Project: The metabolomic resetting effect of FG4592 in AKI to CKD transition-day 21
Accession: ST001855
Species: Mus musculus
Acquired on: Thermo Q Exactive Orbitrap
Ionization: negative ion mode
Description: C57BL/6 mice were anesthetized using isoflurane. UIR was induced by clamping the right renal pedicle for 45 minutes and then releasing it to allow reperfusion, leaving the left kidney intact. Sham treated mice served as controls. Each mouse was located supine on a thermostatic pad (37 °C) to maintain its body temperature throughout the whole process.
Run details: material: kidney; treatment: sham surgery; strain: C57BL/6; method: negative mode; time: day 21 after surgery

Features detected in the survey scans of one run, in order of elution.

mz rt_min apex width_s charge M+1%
423.328 13.08 5.4e5 48 1 33
327.255 13.08 2.5e5 6 - -
396.225 13.08 1.8e5 19 - -
680.380 13.08 1.7e5 16 - -
347.224 13.08 1.2e5 14 - -
135.049 13.08 1.1e5 64 - -
509.353 13.08 1.1e5 8 - -
379.279 13.08 1.1e5 31 - -
418.246 13.08 9.2e4 14 - -
255.197 13.08 8.9e4 31 - -
147.044 13.08 8.5e4 70 - -
212.999 13.08 7.8e4 25 - -
115.058 13.08 7.0e4 36 - -
291.198 13.08 6.0e4 10 - -
167.034 13.08 5.8e4 20 - -
800.547 13.08 5.6e4 16 - -
315.255 13.11 4.5e5 8 - -
160.934 13.11 3.2e5 39 - -
180.066 13.11 1.3e5 20 - -
143.070 13.11 6.3e4 58 - -
447.223 13.11 5.9e4 11 - -
136.998 13.13 7.7e5 55 - -
148.043 13.13 5.7e5 73 - -
162.019 13.13 1.4e5 104 - -
281.249 13.13 7.9e4 28 - -
324.201 13.13 7.9e4 6 - -
216.854 13.13 6.8e4 25 - -
275.151 13.13 6.4e4 9 - -
102.026 13.13 6.4e4 14 - -
158.045 13.13 6.3e4 47 - -
153.055 13.13 4.9e4 11 - -
117.054 13.13 3.2e4 6 - -
207.139 13.16 7.4e5 11 1 18
437.276 13.16 3.3e5 15 1 35
438.300 13.16 3.0e5 23 1 25
491.343 13.16 1.7e5 14 - -
94.809 13.16 1.1e5 17 - -
178.087 13.16 8.8e4 14 - -
293.213 13.16 7.5e4 8 - -
112.003 13.16 7.0e4 53 - -
190.014 13.16 6.8e4 33 - -
305.249 13.16 6.7e4 33 - -
847.591 13.16 5.7e4 26 - -
478.303 13.19 7.2e5 11 1 30
522.285 13.19 7.1e5 6 1 32
267.197 13.19 3.8e5 6 - -
142.923 13.19 3.5e5 9 - -
379.210 13.19 3.3e5 19 - -
129.037 13.19 2.1e5 422 - -
379.203 13.19 1.2e5 19 - -
95.024 13.19 1.0e5 61 - -
151.050 13.19 1.0e5 142 - -
271.229 13.19 8.8e4 11 - -
149.989 13.19 6.7e4 12 - -
739.417 13.19 6.3e4 23 - -
128.958 13.19 5.5e4 17 - -
286.185 13.21 2.6e5 11 - -
607.200 13.21 1.8e5 9 - -
577.336 13.21 8.5e4 8 - -
123.019 13.21 7.1e4 17 - -
379.195 13.21 5.5e4 14 - -
459.204 13.24 6.0e5 9 - -
379.215 13.24 4.1e5 16 - -
327.255 13.24 2.8e5 12 - -
336.229 13.24 2.2e5 16 - -
504.310 13.24 1.2e5 28 - -
514.303 13.24 1.0e5 5 - -
515.125 13.24 8.6e4 22 - -
341.271 13.26 1.1e5 12 - -
269.034 13.26 1.0e5 14 - -
858.680 13.26 8.9e4 54 - -
562.225 13.26 7.8e4 14 - -
150.000 13.26 7.7e4 65 - -
524.300 13.26 7.1e4 9 - -
874.562 13.26 6.4e4 16 - -
748.572 13.26 6.3e4 8 - -
784.516 13.26 5.8e4 8 - -
466.295 13.29 8.3e5 15 1 30
100.932 13.29 4.4e5 48 - -
501.057 13.29 1.1e5 16 - -
211.061 13.29 8.9e4 11 - -
845.575 13.29 7.1e4 23 - -
329.234 13.29 6.7e4 14 - -
597.306 13.31 8.7e5 6 - -
572.301 13.31 2.5e5 9 - -
210.077 13.31 1.9e5 11 - -
492.301 13.31 1.8e5 6 - -
443.047 13.31 1.0e5 6 - -
85.173 13.31 4.9e4 25 - -
359.085 13.34 8.9e5 9 1 19
395.061 13.34 5.7e5 9 1 20
422.081 13.34 3.7e5 12 - -
198.032 13.34 3.4e5 133 - -
576.332 13.34 2.4e5 26 - -
161.913 13.34 2.1e5 101 - -
805.580 13.34 1.5e5 11 - -
477.327 13.34 1.3e5 15 - -
576.054 13.34 9.5e4 14 - -
545.061 13.34 9.0e4 37 - -
309.208 13.34 7.6e4 6 - -
154.946 13.34 6.7e4 14 - -
243.197 13.37 4.7e5 8 - -
533.290 13.37 3.4e5 11 - -
542.105 13.37 3.1e5 25 1 41
523.311 13.37 2.6e5 8 - -
394.263 13.37 2.1e5 22 - -
441.103 13.37 1.7e5 19 - -
118.898 13.37 1.7e5 45 - -
200.029 13.37 1.4e5 71 - -
135.019 13.37 1.3e5 46 - -
552.332 13.37 1.2e5 20 - -
580.363 13.37 1.1e5 32 - -
150.055 13.37 1.0e5 14 - -
472.311 13.37 9.8e4 6 - -
678.363 13.37 7.5e4 11 - -
270.216 13.37 7.4e4 8 - -
362.238 13.39 9.3e5 12 - -
531.319 13.39 6.2e5 5 - -
517.083 13.39 5.6e5 15 1 28
313.239 13.39 5.1e5 5 - -
720.411 13.39 4.3e5 9 1 40
559.309 13.39 2.4e5 20 - -
126.904 13.39 2.2e5 15 - -
478.295 13.39 2.0e5 15 - -
172.957 13.39 1.9e5 28 - -
257.213 13.39 1.9e5 18 - -
143.921 13.39 1.7e5 23 - -
489.327 13.39 1.5e5 9 - -
109.933 13.39 1.5e5 18 - -
739.395 13.39 1.5e5 9 1 63
337.186 13.39 1.4e5 8 - -
561.307 13.39 1.3e5 14 - -
232.925 13.39 1.2e5 22 - -
100.924 13.39 1.2e5 15 - -
412.193 13.39 1.1e5 11 - -
817.374 13.39 1.0e5 12 - -
114.018 13.39 8.7e4 106 - -
459.292 13.42 8.7e5 17 1 38
462.326 13.42 8.0e5 6 1 18
455.192 13.42 7.4e5 12 1 30
642.364 13.42 5.0e5 31 1 38
369.241 13.42 4.7e5 12 1 24
113.925 13.42 4.1e5 14 - -
287.166 13.42 3.8e5 6 - -
84.950 13.42 3.4e5 14 - -
510.329 13.42 3.4e5 11 - -
464.316 13.42 3.0e5 26 - -
666.538 13.42 2.6e5 11 - -
406.264 13.42 1.9e5 9 - -
405.232 13.42 1.8e5 93 - -
454.197 13.42 1.8e5 11 - -
274.094 13.42 1.6e5 17 - -
506.326 13.42 1.5e5 14 - -
374.237 13.42 1.4e5 12 - -
556.319 13.42 9.8e4 12 - -
620.261 13.42 9.6e4 28 - -
255.233 13.44 8.5e5 40 1 20
557.290 13.44 8.2e5 6 1 41
132.922 13.44 7.0e5 12 - -
142.923 13.44 5.2e5 26 - -
114.933 13.44 5.0e5 15 - -
269.213 13.44 4.4e5 15 - -
126.018 13.44 4.3e5 26 - -
112.998 13.44 4.2e5 28 - -
118.925 13.44 3.6e5 14 - -
145.923 13.44 2.8e5 11 - -
808.552 13.44 2.1e5 17 1 57
101.932 13.44 1.8e5 9 - -
253.093 13.44 1.5e5 68 - -
491.343 13.44 1.4e5 14 - -
180.841 13.44 1.3e5 20 - -
739.917 13.44 1.2e5 17 - -
281.249 13.44 9.9e4 39 - -
221.082 13.44 9.8e4 40 - -
331.268 13.44 9.1e4 43 - -
165.018 13.44 8.6e4 11 - -
82.953 13.47 6.6e5 14 - -
149.046 13.47 5.8e5 332 - -
499.073 13.47 4.6e5 19 1 28
440.107 13.47 4.2e5 17 - -
117.918 13.47 3.1e5 11 - -
202.965 13.47 2.9e5 17 - -
139.928 13.47 2.5e5 67 - -
534.321 13.47 2.2e5 12 - -
575.053 13.47 2.1e5 18 - -
445.191 13.47 2.1e5 14 - -
85.998 13.47 2.0e5 17 - -
165.041 13.47 2.0e5 107 - -
327.218 13.47 1.9e5 31 - -
139.014 13.47 1.8e5 56 - -
639.409 13.47 1.4e5 11 - -
178.843 13.47 1.4e5 25 - -
118.931 13.47 1.2e5 14 - -
110.974 13.47 1.1e5 8 - -
529.121 13.47 1.1e5 11 - -
526.353 13.47 9.7e4 76 - -
218.103 13.47 9.4e4 8 - -
564.332 13.47 8.9e4 84 - -
133.922 13.47 4.6e4 9 - -
336.255 13.49 9.1e5 6 - -
461.099 13.49 4.7e5 42 - -
418.264 13.49 4.5e5 6 - -
347.012 13.49 4.0e5 22 1 20
138.889 13.49 3.3e5 22 - -
516.087 13.49 3.2e5 19 - -
285.078 13.49 2.5e5 385 - -
883.540 13.49 2.4e5 17 1 62
132.867 13.49 2.3e5 8 - -
109.998 13.49 2.1e5 47 - -
808.515 13.49 1.9e5 28 - -
104.034 13.49 1.8e5 39 - -
546.321 13.49 1.6e5 20 - -
455.029 13.49 1.5e5 19 - -
123.901 13.49 1.5e5 37 - -
560.311 13.49 1.4e5 14 - -
743.546 13.49 1.3e5 57 - -
616.363 13.49 1.3e5 14 - -
577.051 13.49 1.2e5 20 - -
586.329 13.49 1.1e5 17 - -
311.224 13.49 1.1e5 33 - -
474.327 13.49 1.0e5 8 - -
455.355 13.49 7.9e4 33 - -
171.019 13.49 7.0e4 9 - -
211.134 13.52 6.7e5 5 - -
525.115 13.52 3.1e5 23 1 39
414.223 13.52 2.9e5 8 - -
121.003 13.52 2.8e5 67 - -
94.003 13.52 2.4e5 76 - -
150.990 13.52 2.4e5 34 - -
524.094 13.52 2.2e5 45 1 43
508.342 13.52 1.8e5 19 - -
303.200 13.52 1.6e5 9 - -
233.155 13.52 1.5e5 9 - -
353.213 13.52 1.5e5 14 - -
159.029 13.52 1.1e5 34 - -
558.334 13.52 1.1e5 17 - -
748.407 13.52 9.9e4 8 - -
191.056 13.52 8.5e4 26 - -
485.093 13.55 6.4e5 22 1 29
563.071 13.55 2.3e5 9 - -
112.022 13.55 1.3e5 136 - -
592.364 13.55 1.3e5 13 - -
782.500 13.55 1.2e5 17 - -
653.163 13.55 1.0e5 31 - -
99.007 13.55 8.8e4 34 - -
134.864 13.55 8.5e4 6 - -
98.023 13.55 7.7e4 106 - -
355.265 13.57 7.1e5 13 1 28
524.337 13.57 6.2e5 13 1 26
409.237 13.57 4.7e5 6 - -
279.234 13.57 3.8e5 53 1 21
133.998 13.57 1.6e5 46 - -
465.057 13.57 1.1e5 17 - -
885.550 13.57 8.6e4 33 - -
719.536 13.57 7.3e4 36 - -
571.372 13.57 7.2e4 13 - -
498.264 13.60 6.4e5 5 - -
504.321 13.60 2.1e5 13 - -
747.568 13.60 1.7e5 36 - -
153.029 13.60 1.5e5 107 - -
724.443 13.60 1.1e5 9 - -
636.352 13.60 1.0e5 19 - -
349.240 13.62 2.2e5 22 - -
293.213 13.62 1.8e5 16 - -
309.208 13.62 1.6e5 14 - -
482.290 13.62 1.2e5 16 - -
509.310 13.62 1.1e5 19 - -
138.959 13.62 8.5e4 36 - -
519.177 13.62 6.8e4 20 - -
163.039 13.62 6.5e4 20 - -
167.034 13.62 6.3e4 26 - -
834.569 13.62 5.7e4 26 - -
782.535 13.62 5.6e4 13 - -
293.177 13.62 5.3e4 23 - -
522.264 13.65 3.0e5 9 - -
692.380 13.65 2.1e5 11 - -
505.301 13.65 2.1e5 11 - -
495.280 13.65 2.1e5 6 - -
388.253 13.65 1.7e5 6 - -
91.002 13.65 8.0e4 37 - -
158.978 13.65 6.2e4 19 - -
371.067 13.68 3.2e5 11 - -
562.317 13.68 1.7e5 23 - -
153.018 13.68 8.5e4 30 - -
554.384 13.68 6.7e4 19 - -
102.026 13.68 6.6e4 15 - -
91.842 13.68 5.8e4 13 - -
376.253 13.70 5.8e5 5 - -
666.401 13.70 4.1e5 11 1 37
857.678 13.70 1.7e5 37 - -
329.270 13.70 1.7e5 13 - -
375.186 13.70 1.4e5 17 - -
196.984 13.70 9.2e4 14 - -
739.918 13.70 7.7e4 9 - -
341.270 13.73 7.7e5 6 - -
586.316 13.73 5.7e5 6 - -
227.129 13.73 8.8e4 19 - -
237.062 13.73 8.5e4 25 - -
164.057 13.73 8.4e4 23 - -
887.586 13.73 5.5e4 19 - -
357.123 13.75 3.3e5 8 - -
295.228 13.75 2.4e5 9 - -
182.074 13.75 2.2e5 107 - -
311.118 13.75 1.8e5 8 - -
435.253 13.75 1.6e5 8 - -
350.271 13.75 1.6e5 6 - -
762.422 13.75 1.2e5 6 - -
171.077 13.75 9.3e4 30 - -
173.081 13.75 8.1e4 20 - -
160.061 13.75 8.0e4 26 - -
503.146 13.75 6.5e4 9 - -
747.520 13.75 6.3e4 23 - -
638.369 13.78 7.3e5 17 1 37
121.028 13.78 4.6e5 255 - -
652.385 13.78 4.6e5 19 1 39
803.566 13.78 4.5e5 57 - -
351.186 13.78 2.9e5 9 - -
674.487 13.78 2.9e5 45 - -
374.271 13.78 2.9e5 6 - -
861.572 13.78 2.1e5 49 - -
843.561 13.78 2.1e5 45 - -
178.025 13.78 1.0e5 34 - -
477.326 13.78 8.6e4 9 - -
809.519 13.78 7.4e4 33 - -
118.015 13.78 7.2e4 25 - -
866.557 13.78 6.9e4 19 - -
112.039 13.78 5.4e4 12 - -
750.533 13.78 5.3e4 12 - -
359.296 13.81 3.6e5 22 1 31
379.270 13.81 2.9e5 33 1 33
267.233 13.81 2.7e5 19 - -
481.333 13.81 2.5e5 12 1 35
92.673 13.81 2.0e5 19 - -
539.076 13.81 1.9e5 29 - -
830.593 13.81 1.6e5 31 - -
486.149 13.81 1.1e5 33 - -
526.116 13.81 8.7e4 6 - -
585.082 13.81 8.3e4 36 - -
783.504 13.81 6.1e4 23 - -
279.197 13.83 5.7e5 6 - -
142.923 13.83 3.6e5 15 - -
650.369 13.83 3.3e5 17 1 48
227.077 13.83 2.5e5 107 - -
462.099 13.83 1.7e5 26 - -
164.009 13.83 1.3e5 54 - -
463.096 13.83 9.6e4 34 - -
685.483 13.83 9.0e4 26 - -
758.500 13.83 9.0e4 40 - -
683.426 13.83 6.7e4 14 - -
257.070 13.83 6.6e4 23 - -
576.333 13.83 6.3e4 12 - -
507.104 13.86 6.8e5 48 1 34
88.039 13.86 5.8e5 106 - -
215.010 13.86 5.3e5 109 - -
860.568 13.86 4.5e5 48 - -
862.583 13.86 2.6e5 64 1 51
249.150 13.86 1.5e5 17 - -
146.024 13.86 1.3e5 40 - -
707.391 13.86 1.1e5 11 - -
554.348 13.86 1.1e5 30 - -
150.000 13.86 1.1e5 25 - -
151.998 13.86 9.9e4 64 - -
800.546 13.86 8.6e4 43 - -
878.603 13.86 8.2e4 17 - -
515.218 13.86 7.4e4 12 - -
832.573 13.86 7.4e4 25 - -
192.102 13.86 6.8e4 28 - -
271.229 13.88 8.1e5 11 1 13
299.260 13.88 5.4e5 17 1 21
497.296 13.88 3.5e5 9 - -
351.255 13.88 2.7e5 11 - -
699.499 13.88 2.0e5 48 - -
233.155 13.88 1.8e5 11 - -
124.003 13.88 1.6e5 30 - -
588.331 13.88 1.2e5 34 - -
784.515 13.88 9.6e4 33 - -
284.268 13.88 7.6e4 15 - -
810.566 13.88 7.1e4 33 - -
526.286 13.91 7.8e5 5 - -
312.255 13.91 6.4e5 9 1 22
784.552 13.91 3.4e5 53 1 45
509.295 13.91 3.0e5 6 - -
804.576 13.91 2.9e5 51 - -
131.089 13.91 2.3e5 107 - -
293.213 13.91 2.1e5 8 - -
846.588 13.91 1.9e5 40 - -
876.577 13.91 1.8e5 33 1 48
776.548 13.91 1.7e5 37 1 49
602.349 13.91 1.6e5 14 - -
405.305 13.91 1.2e5 31 - -
870.587 13.91 1.1e5 45 - -
675.490 13.91 7.9e4 15 - -
147.044 13.91 7.7e4 28 - -
834.530 13.91 7.2e4 28 - -
802.563 13.93 8.7e5 59 - -
828.574 13.93 4.6e5 53 1 46
853.581 13.93 3.0e5 40 1 33
822.579 13.93 2.4e5 33 1 33
504.319 13.93 2.1e5 8 - -
142.086 13.93 2.1e5 43 - -
